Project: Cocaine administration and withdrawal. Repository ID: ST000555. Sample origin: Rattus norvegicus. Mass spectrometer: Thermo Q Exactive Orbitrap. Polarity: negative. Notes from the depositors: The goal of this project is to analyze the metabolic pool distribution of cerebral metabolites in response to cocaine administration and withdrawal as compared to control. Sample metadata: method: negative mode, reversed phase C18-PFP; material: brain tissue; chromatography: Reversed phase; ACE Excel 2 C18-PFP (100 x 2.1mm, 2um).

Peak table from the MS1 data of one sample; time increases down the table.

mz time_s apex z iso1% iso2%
872.8 211 1.1e4 - - -
801.7 211 1.1e4 1 46 -
578.5 211 1.1e4 - - -
765.7 211 8.4e3 - - -
679.5 212 3.5e4 - - -
765.4 212 8.4e3 - - -
807.7 212 5.5e3 - - -
774.2 212 3.9e4 1 8 -
375.1 212 1.4e4 - - -
709.0 212 1.0e4 - - -
207.1 212 9.1e3 1 25 -
415.3 212 7.2e3 - - -
619.2 213 1.6e4 - - -
377.2 213 1.1e4 1 34 -
773.7 213 7.9e3 - - -
431.2 213 7.2e3 - - -
598.3 215 3.6e4 1 10 6
748.7 215 1.7e4 - - -
997.6 215 2.5e4 1 32 -
892.7 215 1.3e4 - - -
375.1 215 9.3e3 1 36 -
755.7 215 7.5e3 - - -
903.3 215 6.1e3 1 43 -
893.3 216 6.5e3 - - -
908.9 217 9.5e3 1 46 -
857.5 217 2.4e4 1 10 -
527.1 217 2.1e4 1 29 -
487.4 217 1.9e4 1 34 -
885.6 217 1.5e4 1 21 8
512.5 217 1.1e4 - - -
473.4 217 1.1e4 1 32 -
457.3 217 9.4e3 1 28 -
489.4 217 9.0e3 1 42 -
896.7 218 6.5e3 - - -
737.9 218 5.5e3 - - -
794.7 218 9.6e3 1 54 -
816.3 218 8.9e3 1 34 -
816.5 219 1.7e4 1 18 -
983.9 219 6.9e3 - - -
760.6 219 5.7e3 1 46 -
828.1 220 9.3e3 - - -
942.6 220 6.4e3 - - -
984.8 220 2.8e4 1 44 14
243.2 220 7.1e3 - - -
279.2 220 6.7e3 - - -
744.3 220 5.5e3 - - -
856.8 221 2.0e4 - - -
915.7 221 1.6e4 1 41 -
679.9 221 1.4e4 - - -
903.4 221 1.4e4 1 47 -
669.2 221 7.3e3 1 56 -
428.2 221 1.4e4 1 25 -
898.5 221 1.2e4 - - -
933.7 222 2.2e4 - - -
830.9 222 1.8e4 1 36 -
405.3 222 1.4e4 - - -
197.1 222 8.1e3 - - -
944.7 222 7.7e3 - - -
463.3 222 6.0e3 - - -
408.2 222 5.6e3 - - -
143.1 222 1.6e4 - - -
853.5 222 1.3e4 - - -
546.2 222 6.3e3 - - -
325.2 222 6.2e3 - - -
682.4 223 9.5e3 - - -
726.7 223 9.1e3 - - -
430.4 223 6.1e3 - - -
853.1 223 2.3e4 - - -
705.1 224 1.2e4 - - -
777.6 224 8.6e3 - - -
257.3 224 2.8e4 1 24 -
846.4 224 5.6e3 1 55 -
589.3 225 6.9e3 1 39 -
905.4 225 5.5e3 - - -
806.2 225 1.5e4 - - -
997.5 225 6.8e3 1 80 -
720.4 225 6.1e3 1 53 -
751.5 226 2.3e4 1 15 -
997.9 226 1.1e4 - - -
957.1 226 5.9e3 - - -
802.4 226 2.5e4 - - -
241.1 226 2.1e4 1 17 -
601.0 226 1.1e4 - - -
956.7 226 5.6e3 - - -
641.7 227 2.8e4 - - -
802.9 227 1.3e4 - - -
957.4 227 6.6e3 - - -
821.5 227 5.5e3 1 41 -
830.8 227 3.9e4 1 31 -
330.2 228 6.7e3 - - -
198.2 228 6.4e3 - - -
642.3 228 5.8e3 1 50 -
973.8 228 2.0e4 1 32 -
984.6 228 7.5e3 1 56 -
820.1 229 1.9e4 1 30 -
779.8 229 1.1e4 - - -
657.3 229 1.1e4 - - -
770.8 230 1.1e4 - - -
665.7 230 4.0e4 - - -
887.8 230 2.9e4 1 23 6
